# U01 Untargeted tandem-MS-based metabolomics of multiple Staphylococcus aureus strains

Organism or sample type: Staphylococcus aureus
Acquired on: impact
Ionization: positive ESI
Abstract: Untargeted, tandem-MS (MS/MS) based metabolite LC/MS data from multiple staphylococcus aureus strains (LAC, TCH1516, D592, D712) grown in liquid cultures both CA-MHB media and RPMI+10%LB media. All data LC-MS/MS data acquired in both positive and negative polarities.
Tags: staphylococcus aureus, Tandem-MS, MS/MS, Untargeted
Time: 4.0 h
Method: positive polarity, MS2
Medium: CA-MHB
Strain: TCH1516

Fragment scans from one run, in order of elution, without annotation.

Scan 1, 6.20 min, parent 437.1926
120.0806 48
161.1338 44
186.0996 43
199.1402 37
212.0825 43
213.0984 41
224.0831 51
249.0751 39
277.1811 45
293.2536 42
303.1194 155
354.3726 37
357.1844 43
391.6905 58
437.1951 999

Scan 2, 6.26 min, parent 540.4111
113.0611 52
175.0854 49
185.1299 52
205.1535 72
226.1062 55
256.2685 58
268.1949 56
281.2950 199
282.1010 58
282.2802 999
283.2925 246
284.2870 56
299.1220 56
299.3075 232
300.3125 75
458.3197 60

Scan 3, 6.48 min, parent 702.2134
223.0614 425
224.0654 90
225.0439 164
266.9980 119
281.0497 277
285.0082 170
299.0625 276
300.0624 114
341.0178 351
355.0703 999
356.0707 218
357.0672 154
359.0303 236
371.0994 169
372.1041 94
429.0909 177
430.0869 89
445.1159 98

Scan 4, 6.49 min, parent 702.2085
207.0322 90
223.0625 338
225.0433 173
266.9965 212
281.0519 250
285.0128 175
297.0825 77
299.0620 317
341.0188 257
342.0175 121
355.0703 999
356.0720 265
357.0700 192
359.0265 269
360.0298 109
371.1062 163
429.0903 221
445.1212 95

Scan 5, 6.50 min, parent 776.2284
223.0657 282
225.0415 140
281.0518 285
282.0561 81
285.0116 236
297.0782 121
299.0610 378
341.0191 203
342.0190 124
355.0708 999
356.0729 225
357.0677 145
359.0305 286
371.1056 308
373.0918 113
429.0893 252
430.0920 83
445.1206 79

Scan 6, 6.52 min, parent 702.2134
149.0430 80
223.0633 405
224.0660 104
225.0448 151
266.9983 178
281.0513 204
285.0127 262
297.0837 107
299.0613 303
341.0180 272
342.0154 116
355.0701 999
356.0735 306
357.0666 176
359.0289 311
371.1013 260
372.1006 103
429.0886 269

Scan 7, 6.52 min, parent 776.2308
223.0634 280
225.0416 104
267.0001 104
281.0513 260
282.0523 133
285.0107 190
297.0883 101
299.0645 292
300.0607 117
341.0174 328
355.0706 999
356.0692 366
357.0697 161
359.0321 280
371.1015 369
372.1047 115
429.0885 192
445.1188 124

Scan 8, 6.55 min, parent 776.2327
223.0631 258
225.0447 103
267.0013 179
281.0530 277
285.0103 161
297.0837 87
299.0602 321
300.0605 114
341.0193 354
355.0703 999
356.0714 319
357.0682 190
359.0276 219
360.0327 83
371.1011 278
372.1050 119
429.0880 197
430.0884 85

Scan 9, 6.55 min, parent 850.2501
223.0628 312
281.0510 219
285.0101 255
297.0782 80
299.0607 239
300.0587 80
341.0217 157
342.0199 82
355.0702 999
356.0702 416
357.0717 185
359.0274 246
371.1029 364
372.1014 118
373.0982 104
415.0367 81
429.0888 235
445.1231 139

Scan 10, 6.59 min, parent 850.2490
223.0642 299
281.0471 144
285.0133 178
297.0803 57
299.0612 251
300.0647 71
341.0190 243
342.0150 86
355.0709 999
356.0710 466
357.0670 154
359.0336 152
371.1023 397
372.1023 89
373.0981 64
429.0884 280
430.0891 120
445.1147 87

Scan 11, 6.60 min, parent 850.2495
223.0636 171
225.0442 110
267.0002 122
281.0540 207
285.0097 139
299.0597 292
300.0650 117
341.0219 190
355.0707 999
356.0712 381
357.0674 140
359.0281 243
371.1007 378
372.1050 165
415.0412 112
429.0905 255
431.0850 115
445.1202 108

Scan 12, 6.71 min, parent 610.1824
149.0506 124
211.1064 97
221.0856 241
239.0901 123
266.9974 93
281.0519 177
282.2753 193
285.0078 377
286.0216 97
299.0643 297
300.0647 137
308.2953 152
310.3132 102
311.3141 107
355.0710 999
356.0685 278
400.9939 140
419.0071 97

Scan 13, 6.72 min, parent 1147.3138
281.0525 291
297.0791 90
299.0598 266
300.0614 106
341.0186 303
355.0721 999
356.0675 391
357.0644 280
359.0303 258
361.0267 89
371.1000 419
372.0990 169
373.0780 77
429.0888 391
430.0880 125
431.0901 113
445.1178 403
446.1113 180

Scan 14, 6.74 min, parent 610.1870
87.0965 98
167.0571 171
221.0827 258
222.0799 113
223.0598 138
225.0449 106
266.9990 257
281.0533 184
282.0428 92
285.0097 298
299.0662 402
344.9785 107
345.9821 112
355.0715 999
356.0697 270
357.0581 146
400.9800 102
565.5519 102

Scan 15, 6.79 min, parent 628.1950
149.0459 78
207.0321 124
223.0637 478
224.0648 93
225.0439 221
266.9975 257
281.0517 252
285.0099 302
299.0616 362
300.0618 81
341.0165 175
355.0710 999
356.0714 437
357.0687 171
359.0274 174
371.1013 185
372.1050 75
429.0938 108

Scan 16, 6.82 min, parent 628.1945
207.0316 119
223.0637 551
224.0645 128
225.0440 265
266.9990 317
281.0513 352
282.0496 79
285.0107 361
297.0820 80
299.0615 384
300.0613 112
341.0194 178
355.0709 999
356.0703 324
357.0687 170
359.0293 177
371.1009 129
429.0901 84

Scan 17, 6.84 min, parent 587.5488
176.0685 25
190.0967 27
220.8654 23
227.9276 22
254.1939 22
263.1381 21
264.1520 22
267.1506 22
299.2553 22
310.3118 22
385.1806 22
414.9874 25
475.9951 21
558.0148 37
585.5320 33
587.5528 999

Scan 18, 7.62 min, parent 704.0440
147.0048 54
227.1191 52
289.0127 72
306.0114 52
333.8705 54
413.8750 55
421.9381 59
562.0259 62
622.0226 90
644.0143 999
645.0114 216
646.0189 81

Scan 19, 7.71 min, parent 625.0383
477.9898 45
540.0057 141
622.0298 999
623.0317 328

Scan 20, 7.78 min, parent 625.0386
477.9893 48
540.0068 155
558.0163 49
622.0286 999
623.0316 294

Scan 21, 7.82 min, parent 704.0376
329.1674 99
381.0306 62
414.7852 56
428.9370 57
461.9637 60
514.9435 54
544.8936 58
602.0222 106
643.9444 66
644.0101 999
645.0134 132
645.2581 51

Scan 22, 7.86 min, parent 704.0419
176.0676 40
264.9226 41
285.9541 57
346.8772 56
391.9601 40
394.1403 53
396.7344 44
396.8441 55
436.7620 53
488.8581 40
609.9286 42
644.0068 999
645.0164 251

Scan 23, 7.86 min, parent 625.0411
477.9889 45
540.0070 127
558.0187 44
622.0286 999
623.0319 338

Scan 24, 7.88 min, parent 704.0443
84.0815 41
304.8602 41
602.0145 53
644.0140 999
645.0159 130
646.0451 65

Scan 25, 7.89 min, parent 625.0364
477.9884 49
540.0049 124
558.0159 46
622.0297 999
623.0312 304

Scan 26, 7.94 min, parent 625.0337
477.9887 53
540.0079 126
558.0168 45
622.0291 999
623.0324 305

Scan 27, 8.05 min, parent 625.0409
477.9903 42
540.0064 126
558.0164 45
622.0287 999
623.0329 320

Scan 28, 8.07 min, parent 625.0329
477.9898 56
540.0060 148
558.0162 46
622.0286 999
623.0319 320

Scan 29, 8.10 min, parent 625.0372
477.9910 52
540.0076 135
558.0184 43
622.0296 999
623.0334 322

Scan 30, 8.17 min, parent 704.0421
86.0969 106
382.9018 46
473.0440 49
502.9432 57
602.0389 60
644.0101 999
645.0096 148

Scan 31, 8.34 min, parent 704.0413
85.0855 57
131.0854 45
211.1019 44
341.0538 44
393.8775 41
505.8944 54
587.7089 42
602.0108 53
635.9751 44
644.0127 999
645.0086 136

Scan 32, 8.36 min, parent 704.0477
329.9840 51
332.9285 41
416.8015 40
550.1933 44
580.8674 48
582.0082 56
601.9949 61
602.0309 66
644.0149 999
645.0134 276

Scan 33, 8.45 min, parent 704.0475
84.0735 56
86.0940 72
382.8520 53
406.8742 49
466.8146 49
509.7845 50
555.3324 54
622.0396 71
644.0142 999
645.0151 391
685.9667 48

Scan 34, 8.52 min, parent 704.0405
410.9175 41
450.8262 43
452.8618 46
466.9165 51
602.0166 69
603.0143 46
644.0110 999
645.0128 224
686.0110 66

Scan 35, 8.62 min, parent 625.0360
477.9896 48
540.0062 126
622.0294 999
623.0330 286

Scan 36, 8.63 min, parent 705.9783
430.7688 41
448.9169 45
602.0220 118
617.9718 45
622.0231 126
644.0131 999
645.0255 210
646.0337 42
705.9870 269

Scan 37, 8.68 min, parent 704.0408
217.7744 57
441.0317 42
587.8412 44
602.0230 54
644.0076 999
645.0131 154

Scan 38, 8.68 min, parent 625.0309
477.9910 45
540.0076 122
558.0168 46
622.0291 999
623.0320 299

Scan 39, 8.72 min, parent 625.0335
477.9902 52
540.0062 112
558.0163 47
622.0290 999
623.0324 297

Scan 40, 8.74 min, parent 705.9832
260.8896 43
420.8225 53
461.8569 43
493.8479 40
602.0210 42
644.0082 999
645.0190 217

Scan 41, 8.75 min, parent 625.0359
477.9902 46
540.0064 135
558.0171 44
622.0285 999
623.0312 301

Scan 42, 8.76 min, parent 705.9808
270.0027 51
314.9857 60
396.0089 57
398.9514 54
450.8701 52
468.1274 56
476.8138 48
602.0217 277
622.0330 49
641.9734 54
644.0142 999
645.0135 291
646.0321 67
697.9246 59

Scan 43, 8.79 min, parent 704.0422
80.9487 63
84.0776 59
331.9492 59
395.0108 84
402.7929 54
404.9993 50
555.9711 68
601.9955 95
602.0291 95
618.0059 53
644.0106 999
645.0037 291
679.9792 47

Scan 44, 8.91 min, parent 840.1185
120.9861 54
221.1038 119
385.0267 54
444.8968 60
530.7104 62
565.7415 59
573.8296 70
644.0119 999
645.0082 175
648.5898 58

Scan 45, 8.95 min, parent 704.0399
258.7467 46
294.9600 45
365.0956 45
582.0076 43
602.0336 97
644.0104 999
645.0216 221

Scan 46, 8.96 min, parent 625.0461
477.9891 46
540.0062 122
622.0289 999
623.0323 307

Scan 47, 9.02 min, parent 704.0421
401.0247 50
602.0276 54
644.0076 999
645.0193 189
